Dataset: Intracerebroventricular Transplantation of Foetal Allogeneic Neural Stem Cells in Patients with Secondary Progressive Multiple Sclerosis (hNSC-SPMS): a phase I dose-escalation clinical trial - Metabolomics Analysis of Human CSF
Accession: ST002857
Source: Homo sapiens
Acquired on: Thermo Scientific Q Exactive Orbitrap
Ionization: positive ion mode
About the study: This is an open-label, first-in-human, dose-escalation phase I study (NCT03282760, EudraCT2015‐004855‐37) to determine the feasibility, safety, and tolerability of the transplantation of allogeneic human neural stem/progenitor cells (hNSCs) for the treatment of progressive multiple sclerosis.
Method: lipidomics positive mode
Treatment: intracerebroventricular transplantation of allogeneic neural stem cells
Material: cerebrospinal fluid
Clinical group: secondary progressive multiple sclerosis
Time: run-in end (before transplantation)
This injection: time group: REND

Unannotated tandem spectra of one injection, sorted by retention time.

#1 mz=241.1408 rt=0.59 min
mz,rel_int
116.9863,9999
134.9967,9374
98.9758,8822
158.0125,5849
176.9834,3877
225.0426,2968
153.0070,2385
223.0633,1854
241.1415,1694
176.0231,1455
84.0600,912
140.0013,864
76.9814,788
54.9726,699

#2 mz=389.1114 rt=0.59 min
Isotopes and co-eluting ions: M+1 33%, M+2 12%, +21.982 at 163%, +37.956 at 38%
mz,rel_int
104.9929,9999
223.0630,5048
154.0722,4865
154.8026,4328
104.1062,3889
120.9210,3828
155.0270,3747

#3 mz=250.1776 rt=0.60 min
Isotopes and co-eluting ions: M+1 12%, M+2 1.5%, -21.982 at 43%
mz,rel_int
250.1780,9999
229.0013,3308
218.9346,2580
192.7475,2558
215.3708,2295
66.6953,2093
78.3064,1935
61.5465,1850
62.7972,1819

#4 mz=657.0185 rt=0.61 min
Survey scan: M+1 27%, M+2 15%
mz,rel_int
104.9922,9999
247.0034,9501
186.9969,5434
329.0067,5283
369.2476,4721
217.8784,4689
379.4329,4628
75.0446,3769
52.0230,3120

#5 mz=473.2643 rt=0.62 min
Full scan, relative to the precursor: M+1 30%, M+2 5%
mz,rel_int
59.0613,9999

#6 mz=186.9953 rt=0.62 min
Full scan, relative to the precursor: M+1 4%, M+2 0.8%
mz,rel_int
104.9927,9999

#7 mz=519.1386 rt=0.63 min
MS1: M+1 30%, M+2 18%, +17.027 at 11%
mz,rel_int
299.0615,9999
306.1884,6323
75.0656,6005
452.9927,5981
167.0549,5634
463.8093,5571
170.0704,5497
77.0944,5375
86.0574,4797

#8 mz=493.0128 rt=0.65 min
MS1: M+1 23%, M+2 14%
mz,rel_int
104.9926,9999
247.0039,7446
186.9954,1943
107.9161,1100
266.1210,887

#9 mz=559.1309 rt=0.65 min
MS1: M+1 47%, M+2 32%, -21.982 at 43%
mz,rel_int
559.1280,9999
487.9177,3064
62.9827,2827
75.9170,2771
75.9637,2500

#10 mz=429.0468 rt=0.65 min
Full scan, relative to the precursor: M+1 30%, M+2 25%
mz,rel_int
359.0292,9999
91.0578,9355
166.9722,8481
268.0804,7446
370.1197,7240
229.0698,7118
74.8846,6508

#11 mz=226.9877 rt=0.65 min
mz,rel_int
62.9826,9999
144.0323,4077
121.0166,3105
162.0424,2209
163.0636,1628
139.0269,1583
144.9845,1437
181.0740,1335
149.0443,479
112.0620,421
142.0621,392
68.0681,352

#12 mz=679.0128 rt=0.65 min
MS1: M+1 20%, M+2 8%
mz,rel_int
186.9954,9999
268.9970,7934
104.9926,6894
583.2883,4099
295.9918,3776
215.9711,3386
72.9061,3364
